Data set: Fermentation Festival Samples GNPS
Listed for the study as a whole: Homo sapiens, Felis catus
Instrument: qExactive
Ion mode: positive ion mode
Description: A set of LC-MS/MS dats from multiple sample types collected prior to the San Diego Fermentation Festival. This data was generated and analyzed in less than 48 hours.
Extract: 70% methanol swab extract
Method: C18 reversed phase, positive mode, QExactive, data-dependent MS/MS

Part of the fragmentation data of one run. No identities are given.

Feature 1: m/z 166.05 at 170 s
100.9913: 8
105.0338: 100
106.0372: 6
119.0017: 12
137.0120: 3
145.0171: 12
163.0276: 58

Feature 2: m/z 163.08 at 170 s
100.9914: 6
103.0545: 3
105.0338: 14
116.9663: 25
119.0017: 13
131.0491: 8
137.0121: 3
139.9820: 100
145.0170: 3
145.1008: 2

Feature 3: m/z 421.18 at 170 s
105.0337: 16
149.0596: 60
197.0118: 5
211.0636: 7
229.0743: 100
231.0648: 5
247.0846: 46
267.0536: 8
403.1671: 6
421.1790: 45

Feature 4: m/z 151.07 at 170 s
105.0338: 77
105.0700: 4
106.0371: 58
107.0398: 100
107.0858: 6
109.0648: 4
109.1014: 2
123.0804: 2
133.1009: 4

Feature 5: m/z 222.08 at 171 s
103.0243: 5
105.0338: 100
147.0500: 19
149.0596: 26
165.0605: 8
176.1063: 5
181.0343: 8
191.0762: 35
199.0451: 8
207.0499: 12

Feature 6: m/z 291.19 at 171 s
105.0337: 28
116.9662: 5
149.0597: 4
187.0079: 3
202.9816: 3
204.9974: 3
220.9921: 39
247.0077: 100
261.0232: 10
273.0231: 48

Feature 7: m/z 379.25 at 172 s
102.0679: 29
124.0807: 17
131.0704: 4
133.0859: 100
146.0938: 6
155.0983: 4
177.1120: 21
181.0494: 11
207.0657: 7
209.1173: 4

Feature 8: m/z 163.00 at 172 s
100.9914: 3
103.0545: 2
105.0338: 11
116.9663: 27
119.0017: 4
131.0492: 8
139.9820: 100

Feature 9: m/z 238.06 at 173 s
105.0337: 2
116.9663: 21
139.9820: 19
150.0904: 2
154.9815: 6
179.0176: 3
197.0282: 10
215.0391: 100

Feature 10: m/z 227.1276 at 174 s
109.1014: 33
111.0443: 32
121.0285: 100
121.1014: 52
123.0805: 51
151.1115: 31
163.1115: 45
165.0544: 31
167.0701: 43
181.1224: 34

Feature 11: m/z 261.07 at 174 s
116.9663: 16
123.1170: 2
139.9820: 16
197.0276: 3
215.0390: 35
220.9917: 2
238.0549: 100

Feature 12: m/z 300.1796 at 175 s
101.0601: 10
137.0960: 13
165.0909: 6
183.1015: 14
205.1221: 25
223.1326: 78
229.1223: 7
247.1325: 52
265.1431: 100
283.1536: 14

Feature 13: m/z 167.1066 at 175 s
102.9706: 11
105.0339: 13
105.0702: 8
107.0858: 48
109.0651: 14
121.1013: 100
123.0805: 9
131.0854: 18
149.0959: 67
167.1065: 81

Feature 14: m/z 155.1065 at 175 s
107.0859: 5
109.1014: 100
111.0805: 13
113.9639: 23
119.0856: 13
123.0440: 6
127.1119: 6
137.0959: 27
140.0467: 15
155.1065: 23

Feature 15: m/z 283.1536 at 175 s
101.0600: 36
137.0960: 21
163.1115: 20
165.0908: 19
183.1016: 26
205.1220: 62
223.1325: 86
247.1325: 65
265.1429: 100
283.1509: 27

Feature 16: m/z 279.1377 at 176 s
107.0508: 17
131.0492: 24
132.0569: 16
135.0804: 10
149.0232: 23
199.0752: 18
211.0751: 67
225.0907: 100
237.0907: 64
279.1361: 67

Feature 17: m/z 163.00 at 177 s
105.0338: 11
116.9663: 16
131.0491: 2
139.9820: 100

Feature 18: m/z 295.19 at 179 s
107.0859: 31
109.0650: 28
135.0804: 52
137.0960: 24
151.0389: 26
153.0908: 100
193.1222: 44
211.1327: 32
237.0907: 38
249.0232: 29

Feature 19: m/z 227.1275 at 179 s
111.0443: 63
121.0285: 100
121.1013: 29
135.1167: 47
153.1272: 58
163.1115: 84
165.0545: 32
181.1221: 69
191.1063: 30
227.1273: 31

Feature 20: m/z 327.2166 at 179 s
107.0858: 83
109.0650: 61
121.1013: 33
123.0805: 48
125.0962: 100
127.0754: 31
143.1064: 37
145.1010: 32
163.1116: 40
291.1948: 35

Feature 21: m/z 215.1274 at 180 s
107.0857: 13
109.1013: 38
119.0853: 9
123.1171: 10
133.1011: 100
151.1117: 58
161.0960: 21
179.1064: 14
197.1171: 11
215.1268: 92

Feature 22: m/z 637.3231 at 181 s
343.1648: 28
344.1725: 100
469.2562: 8
512.2390: 11
637.3223: 10

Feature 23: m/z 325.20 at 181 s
109.0649: 28
123.0805: 41
125.0962: 28
163.1115: 21
165.0907: 21
181.0493: 70
205.1221: 43
289.1794: 32
307.1895: 30
325.1982: 100

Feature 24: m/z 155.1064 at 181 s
109.1014: 100
111.0805: 7
113.0599: 9
113.9639: 27
119.0857: 23
127.1118: 8
131.9739: 7
137.0959: 65
140.0467: 14
155.1064: 38

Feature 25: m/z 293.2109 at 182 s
107.0858: 78
109.1015: 62
123.0805: 100
125.0961: 64
127.1117: 56
133.1011: 68
135.0803: 61
147.1166: 66
149.0959: 62
153.0909: 66

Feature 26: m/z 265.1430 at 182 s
119.0856: 20
123.0804: 22
161.0959: 21
165.0909: 37
187.1112: 27
197.0119: 21
205.1222: 33
207.1018: 20
247.1324: 34
265.1422: 100

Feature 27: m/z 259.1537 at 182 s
107.0857: 7
111.1171: 10
121.1013: 69
139.1116: 100
149.0961: 13
151.0390: 7
185.1172: 11
203.1276: 70
241.1420: 6
259.1530: 38

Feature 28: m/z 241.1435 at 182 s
121.1013: 51
123.0806: 16
123.1168: 27
139.1116: 58
181.1222: 18
194.9432: 23
203.1276: 40
217.9594: 15
223.1329: 15
241.1427: 100

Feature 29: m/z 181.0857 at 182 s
105.0338: 100
107.0858: 6
121.1013: 13
123.0442: 81
135.0804: 15
135.1168: 5
139.9819: 7
163.0752: 10
163.1117: 7
171.0649: 14

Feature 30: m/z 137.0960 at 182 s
107.0857: 3
109.0650: 10
109.1014: 50
117.0703: 4
119.0492: 1
119.0857: 35
122.0362: 4
137.0960: 100

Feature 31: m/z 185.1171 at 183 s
107.0859: 18
111.1171: 12
121.1013: 100
125.0599: 10
131.0854: 9
139.1117: 51
149.0963: 9
153.0545: 29
154.0622: 8
185.1160: 9

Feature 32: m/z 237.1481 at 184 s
109.0650: 30
121.1014: 24
123.0807: 26
139.0753: 84
149.0957: 30
151.0753: 49
173.1326: 23
201.1276: 24
219.1378: 62
237.1474: 100

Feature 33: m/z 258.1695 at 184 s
104.0709: 24
109.1014: 13
119.0857: 15
137.0960: 22
154.1222: 4
155.1065: 100
181.1222: 12
222.1484: 10
223.1330: 5
240.1591: 6

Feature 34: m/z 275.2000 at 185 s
119.0858: 42
123.0807: 35
133.1011: 39
135.0805: 59
147.1167: 48
149.0960: 68
159.1165: 36
189.1271: 100
257.1893: 41
275.1998: 68

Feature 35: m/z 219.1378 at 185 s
107.0493: 53
121.0284: 70
131.0855: 41
159.1165: 62
161.0960: 66
177.0906: 45
189.0905: 61
195.9433: 54
203.1425: 66
219.1402: 100

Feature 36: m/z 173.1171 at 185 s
109.0650: 5
109.1014: 91
113.0600: 18
113.0963: 100
119.0856: 50
131.0855: 24
137.0960: 79
145.1008: 13
150.0139: 10
155.1064: 35

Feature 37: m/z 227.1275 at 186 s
107.0858: 19
109.1014: 15
121.1012: 18
127.0754: 15
135.1167: 56
145.1010: 27
163.1115: 100
181.1221: 20
209.1170: 13
227.1272: 76

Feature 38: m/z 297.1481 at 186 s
105.0701: 6
107.0494: 44
131.0491: 4
133.0647: 100
135.0441: 4
137.0595: 6
211.0754: 11
225.0906: 12
237.0909: 5
279.1367: 10

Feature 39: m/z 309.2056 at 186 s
107.0857: 77
109.0650: 74
121.1013: 82
123.0805: 86
135.0804: 68
145.1009: 69
205.1220: 82
273.1845: 77
291.1951: 84
309.2028: 100

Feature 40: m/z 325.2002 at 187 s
107.0857: 15
109.0651: 19
123.0805: 26
125.0961: 19
135.0804: 16
161.0957: 15
163.1115: 16
289.1794: 27
307.1894: 19
325.1982: 100

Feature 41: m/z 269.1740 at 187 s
107.0858: 18
119.0857: 19
123.0805: 42
127.1118: 25
137.0960: 25
145.1009: 17
165.0908: 29
183.1015: 100
233.1534: 59
251.1643: 16

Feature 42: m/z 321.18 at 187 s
108.0810: 43
126.0914: 41
136.0755: 14
150.0912: 82
168.1017: 100
178.0860: 65
196.0966: 25
233.1647: 10
275.1750: 38
303.1698: 12

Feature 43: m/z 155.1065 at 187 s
101.0601: 7
107.0856: 4
109.0650: 5
109.1014: 100
113.0598: 13
113.9638: 12
119.0856: 25
127.1117: 20
137.0959: 39
155.1065: 29

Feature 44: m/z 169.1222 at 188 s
105.0702: 20
107.0858: 15
109.1015: 19
111.0807: 14
123.0808: 6
123.1169: 100
133.1011: 33
141.1273: 14
151.1117: 13
169.1222: 17

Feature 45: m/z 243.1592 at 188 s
107.0858: 24
109.0651: 29
109.1014: 21
123.1169: 25
133.1011: 100
135.0806: 20
139.1116: 45
173.1323: 68
191.1428: 31
209.1533: 37

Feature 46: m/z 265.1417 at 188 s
121.1013: 27
137.0960: 29
161.0958: 26
165.0544: 27
173.0598: 32
187.1113: 26
205.1217: 28
247.0438: 40
247.1318: 41
265.1413: 100

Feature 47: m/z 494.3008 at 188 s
102.0679: 35
124.0808: 17
131.0704: 3
133.0858: 100
146.0943: 4
151.0383: 3
177.1123: 18
184.0734: 7
239.1480: 3
447.3446: 3

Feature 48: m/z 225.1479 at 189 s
107.0858: 37
109.0287: 35
109.0650: 38
119.0493: 44
123.0805: 39
133.1011: 72
155.1064: 100
161.0960: 39
207.1376: 73
225.1479: 97

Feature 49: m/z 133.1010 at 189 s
103.0546: 4
105.0702: 96
115.0543: 3
131.0854: 7
133.1011: 100

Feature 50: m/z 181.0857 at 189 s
107.0857: 35
121.0649: 38
121.1012: 65
135.0803: 100
135.1167: 36
139.9819: 42
163.0751: 66
163.1112: 34
171.0649: 29
181.0856: 70

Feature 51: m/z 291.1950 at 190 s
119.0855: 26
133.1010: 34
135.0804: 49
137.0960: 43
145.1010: 42
147.1166: 100
163.1114: 26
215.1427: 36
273.1842: 42
291.1942: 25

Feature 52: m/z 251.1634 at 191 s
107.0857: 79
123.0804: 82
125.0961: 55
133.1012: 68
135.0801: 55
145.1009: 58
147.1169: 60
175.1116: 58
233.1530: 82
251.1631: 100

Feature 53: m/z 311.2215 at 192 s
107.0858: 90
123.0805: 65
125.0961: 100
127.1118: 72
155.1065: 61
165.1272: 59
175.1479: 68
189.1271: 67
193.1583: 63
275.2003: 62

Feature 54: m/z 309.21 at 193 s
107.0858: 73
109.0650: 76
121.1013: 73
123.0805: 83
125.0962: 71
135.0804: 69
163.1116: 93
205.1222: 96
273.1844: 88
291.1952: 100

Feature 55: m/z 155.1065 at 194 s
101.0600: 9
109.0649: 6
109.1014: 100
111.0807: 4
113.0599: 18
113.9639: 18
119.0857: 34
127.1118: 26
137.0960: 35
155.1065: 29

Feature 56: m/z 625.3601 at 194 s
180.1017: 2
289.1533: 3
301.1542: 18
329.1488: 6
343.1646: 19
344.1725: 56
450.2381: 3
468.2488: 100
469.2566: 4
593.3327: 38

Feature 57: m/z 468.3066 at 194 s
109.1013: 2
110.0715: 19
112.0872: 3
125.0965: 2
156.0767: 28
277.2158: 4
295.2258: 3
422.3006: 33
424.3167: 3
468.3108: 100

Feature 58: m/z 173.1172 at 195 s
101.0601: 7
109.1014: 62
113.0598: 15
119.0856: 37
127.1120: 11
131.0857: 9
137.0960: 53
145.1010: 6
150.0140: 10
155.1065: 100

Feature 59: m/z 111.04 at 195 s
101.6764: 100

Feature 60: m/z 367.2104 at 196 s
107.0858: 8
109.0650: 23
119.0857: 9
123.0805: 16
125.0598: 12
137.0960: 13
165.0907: 21
183.1013: 10
349.1990: 15
367.2095: 100

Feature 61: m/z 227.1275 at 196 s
107.0858: 18
109.1014: 9
119.0856: 10
121.1013: 15
123.0804: 6
135.1167: 57
145.1010: 28
163.1116: 100
181.1221: 19
227.1274: 74

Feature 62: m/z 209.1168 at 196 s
107.0494: 19
107.0858: 59
119.0856: 22
121.0649: 33
121.1013: 28
135.1168: 100
145.1011: 71
149.0597: 37
163.1116: 90
177.0544: 17

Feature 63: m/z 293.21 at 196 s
105.0701: 71
107.0858: 100
123.0805: 82
125.0962: 77
127.1119: 92
149.0960: 82
168.1016: 73
247.0850: 75
275.2004: 94
293.2104: 77

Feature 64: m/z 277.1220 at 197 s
121.1009: 1
231.1167: 8
236.0834: 2
249.0909: 20
249.1274: 6
259.1115: 22
259.1683: 1
262.0983: 9
263.1062: 2
277.1218: 100

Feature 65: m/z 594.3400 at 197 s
326.1570: 2
343.1646: 24
344.1712: 98
345.1759: 100
346.1832: 8
468.2485: 11
469.2521: 44
470.2609: 14
471.2668: 9
594.3369: 33

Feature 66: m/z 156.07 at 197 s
100.0476: 8
100.0840: 16
101.0600: 4
109.1014: 11
110.1047: 100
114.0632: 11
120.0888: 39
128.1150: 23
133.0513: 9
138.0993: 42

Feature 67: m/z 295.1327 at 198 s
131.0491: 16
199.0751: 12
209.1169: 37
211.0751: 91
237.0906: 64
249.0905: 13
253.0854: 35
253.1217: 23
259.1114: 15
277.1218: 100

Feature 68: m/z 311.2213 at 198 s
105.0701: 49
107.0857: 92
123.0806: 46
125.0961: 56
127.1117: 82
155.1065: 57
165.1271: 42
175.1479: 81
189.1272: 62
193.1585: 100

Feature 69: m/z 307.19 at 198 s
107.0494: 16
109.0650: 20
119.0855: 17
123.0804: 23
135.0806: 20
149.0962: 17
151.0747: 15
271.1687: 19
289.1795: 41
307.1881: 100

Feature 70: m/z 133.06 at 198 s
103.0545: 6
105.0702: 100
115.0543: 3

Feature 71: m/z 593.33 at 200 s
300.1828: 3
325.1549: 2
343.1647: 33
344.1725: 100
468.2487: 17
469.2564: 9
593.3332: 16

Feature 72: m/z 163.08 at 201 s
105.0338: 58
116.9663: 18
139.9820: 100
145.0645: 2

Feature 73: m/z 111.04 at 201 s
109.4661: 100

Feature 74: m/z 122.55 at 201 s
100.0247: 14
105.0338: 16
105.0702: 5
109.9338: 4
116.9664: 100
117.9663: 33

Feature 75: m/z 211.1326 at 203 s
105.0338: 50
105.0702: 49
113.0599: 65
125.0961: 82
133.1011: 100
147.1167: 49
149.0596: 87
153.0908: 50
175.1116: 65
193.1221: 66

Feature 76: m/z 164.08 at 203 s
105.0338: 43
106.0371: 100
116.9663: 4
117.9662: 5
139.9820: 8
140.9819: 25
164.0786: 58

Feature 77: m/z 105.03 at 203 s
103.0545: 2
105.0338: 100

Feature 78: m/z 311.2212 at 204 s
105.0701: 39
107.0857: 65
109.1014: 41
123.0805: 43
125.0961: 100
127.1117: 72
155.1064: 46
175.1479: 63
189.1271: 52
193.1585: 71

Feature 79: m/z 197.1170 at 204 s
105.0702: 49
107.0858: 47
109.0651: 18
109.1014: 100
133.1012: 92
151.1116: 29
163.0408: 35
172.0460: 33
179.1065: 23
197.1169: 18

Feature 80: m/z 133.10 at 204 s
105.0702: 100
131.0855: 5
133.1011: 98

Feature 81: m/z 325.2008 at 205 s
107.0857: 32
109.0650: 32
123.0805: 41
125.0960: 38
135.0804: 31
149.0960: 30
271.1687: 31
289.1796: 70
307.1893: 34
325.1981: 100

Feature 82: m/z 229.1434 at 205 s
105.0701: 16
109.1014: 19
119.0856: 18
123.1170: 21
147.1167: 100
157.1009: 17
165.1272: 53
175.1115: 27
193.1223: 16
229.1427: 80

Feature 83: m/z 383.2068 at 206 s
107.0856: 22
109.0652: 17
111.0806: 18
123.0806: 20
125.0961: 18
149.0961: 18
165.0911: 18
209.1166: 16
365.1935: 22
383.2037: 100

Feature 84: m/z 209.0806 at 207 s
106.0416: 42
121.0649: 63
123.0805: 20
125.0597: 22
149.0596: 100
149.0959: 16
151.1116: 17
153.0908: 21
177.0544: 41
181.0858: 16

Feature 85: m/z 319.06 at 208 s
105.0337: 11
202.9806: 3
220.9920: 18
243.0126: 17
261.0233: 100
301.0545: 3

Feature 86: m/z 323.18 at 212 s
179.0012: 22
197.0119: 100
215.0223: 36
237.0429: 7
281.1167: 13
287.1647: 6
295.0847: 37
305.1740: 5
313.0952: 7
323.1827: 17

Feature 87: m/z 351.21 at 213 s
101.0601: 21
107.0858: 16
125.0961: 20
149.0959: 16
183.1016: 22
209.1169: 22
293.1743: 15
315.1945: 14
333.2054: 18
351.2132: 100

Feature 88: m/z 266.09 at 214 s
105.0338: 100
130.9790: 17
148.9893: 8
150.9839: 15
163.0752: 33
182.9737: 14
209.0254: 7
212.9841: 11
235.0048: 31
253.0153: 52

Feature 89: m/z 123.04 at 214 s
105.0338: 100

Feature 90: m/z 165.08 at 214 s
105.0338: 76
105.0703: 3
106.0371: 75
107.0394: 100
107.0859: 3
119.0857: 3
139.9820: 3
141.9782: 32
147.1166: 3
165.0807: 100

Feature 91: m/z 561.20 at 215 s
179.0012: 4
197.0119: 26
215.0223: 12
237.0426: 4
277.0741: 5
295.0848: 73
313.0956: 21
323.0797: 100
341.0907: 12
399.1129: 3

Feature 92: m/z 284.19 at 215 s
105.0337: 53
106.0372: 21
163.0752: 100
179.0012: 6
197.0119: 28
215.0225: 6
220.9923: 6
244.0643: 24
248.1725: 5
261.0223: 7

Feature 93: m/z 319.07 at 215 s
105.0337: 13
202.9809: 3
220.9921: 25
243.0127: 17
261.0233: 100
275.0388: 28
301.0544: 15

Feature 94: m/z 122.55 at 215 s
105.0338: 100
116.9664: 12
117.9660: 6

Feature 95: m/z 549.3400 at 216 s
299.1748: 36
300.1827: 100
301.1904: 14
424.2589: 42
425.2667: 16
426.2746: 21
549.3389: 22

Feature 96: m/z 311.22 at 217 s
105.0700: 32
107.0858: 61
109.1014: 42
119.0856: 37
121.1012: 44
125.0961: 65
133.1011: 44
149.0961: 36
275.2000: 100
293.2098: 42

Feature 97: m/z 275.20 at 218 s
105.0701: 30
107.0858: 15
119.0856: 32
131.0855: 15
133.1011: 46
145.1011: 18
147.1166: 31
159.1168: 15
257.1893: 14
275.2000: 100

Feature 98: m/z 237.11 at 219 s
105.0338: 100
107.0855: 2
115.0755: 24
121.1015: 2
163.0751: 60

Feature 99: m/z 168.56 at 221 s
105.0338: 100
106.0373: 5
107.0858: 4
109.1015: 6
112.9911: 7
116.9665: 4
131.0017: 7
133.0172: 7
149.0122: 4
151.0752: 7

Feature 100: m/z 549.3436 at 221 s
299.1749: 36
300.1828: 100
301.1906: 7
424.2590: 29
425.2667: 18
426.2740: 13
433.2190: 2
491.2608: 3
531.2911: 4

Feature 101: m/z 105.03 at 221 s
103.0545: 2
105.0338: 100

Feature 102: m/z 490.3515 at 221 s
161.1324: 4
165.0909: 3
255.2103: 7
273.2209: 31
383.2939: 31
401.3051: 3
412.3205: 25
430.3311: 100
472.3416: 10
490.3524: 21

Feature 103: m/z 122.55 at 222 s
100.0247: 11
105.0338: 83
116.9664: 100
117.9662: 27

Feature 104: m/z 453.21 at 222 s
123.0804: 1
125.0960: 3
189.1123: 2
209.0783: 46
211.0939: 2
245.1374: 3
265.1044: 12
267.1201: 6
435.2338: 1
453.2078: 100

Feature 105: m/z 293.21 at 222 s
107.0859: 64
119.0858: 45
123.0806: 44
125.0961: 43
133.1012: 43
147.1167: 46
149.0960: 58
151.1118: 69
275.2003: 100
293.2108: 87

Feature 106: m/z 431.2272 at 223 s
123.0806: 54
125.0962: 54
141.0908: 20
149.0596: 26
150.0631: 16
187.0964: 22
189.1119: 49
227.1275: 100
243.1220: 18
245.1378: 28

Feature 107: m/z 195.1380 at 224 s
107.0858: 61
117.0700: 33
121.1012: 32
131.0855: 34
133.1011: 88
135.1167: 100
149.1324: 79
159.1167: 64
177.1272: 47
195.1378: 100

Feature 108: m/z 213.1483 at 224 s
107.0858: 68
111.0806: 28
121.1013: 36
131.0855: 26
133.1012: 39
135.1168: 47
149.1324: 100
157.0858: 21
159.1167: 45
195.1378: 26

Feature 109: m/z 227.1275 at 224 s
107.0858: 19
109.1015: 23
125.0597: 14
125.0961: 51
149.1321: 10
151.1116: 10
153.0546: 15
167.1428: 11
189.1120: 32
227.1274: 100

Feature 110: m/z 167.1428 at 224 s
107.0858: 33
109.1014: 8
111.0806: 14
121.1013: 18
123.1169: 6
125.0965: 6
149.0232: 9
149.0963: 7
149.1324: 82
167.1429: 100

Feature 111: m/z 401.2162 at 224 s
107.0858: 17
111.0806: 54
125.0961: 100
157.0858: 47
171.1013: 21
175.0964: 39
189.1120: 49
213.1119: 25
227.1275: 33
401.2158: 30

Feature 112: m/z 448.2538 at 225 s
123.0805: 27
125.0961: 15
141.0909: 9
171.1013: 8
187.0964: 16
189.1120: 26
227.1275: 100
243.1223: 14
245.1379: 21
413.2166: 29

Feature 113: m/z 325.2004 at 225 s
107.0857: 65
109.0650: 49
123.0807: 49
125.0962: 85
133.1012: 54
137.0961: 50
163.1113: 51
289.1789: 100
307.1891: 59
325.1985: 70

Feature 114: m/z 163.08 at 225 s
105.0338: 100
116.9663: 10
139.9820: 82

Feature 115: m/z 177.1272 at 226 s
107.0857: 8
117.0701: 10
121.1013: 7
131.0855: 13
133.1012: 22
135.1168: 8
149.0235: 5
149.1324: 16
159.1167: 38
177.1273: 100

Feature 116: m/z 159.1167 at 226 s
105.0338: 1
105.0701: 6
117.0700: 27
128.9508: 4
131.0855: 31
135.9455: 2
144.0930: 1
153.9560: 1
157.1011: 2
159.1167: 100

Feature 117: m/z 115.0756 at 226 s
115.0546: 20
115.0756: 100
115.0946: 29

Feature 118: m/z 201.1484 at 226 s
103.0758: 12
105.0702: 2
109.1014: 35
114.0551: 4
119.0857: 2
127.1118: 59
137.1322: 4
145.1008: 4
145.1221: 38
201.1481: 100
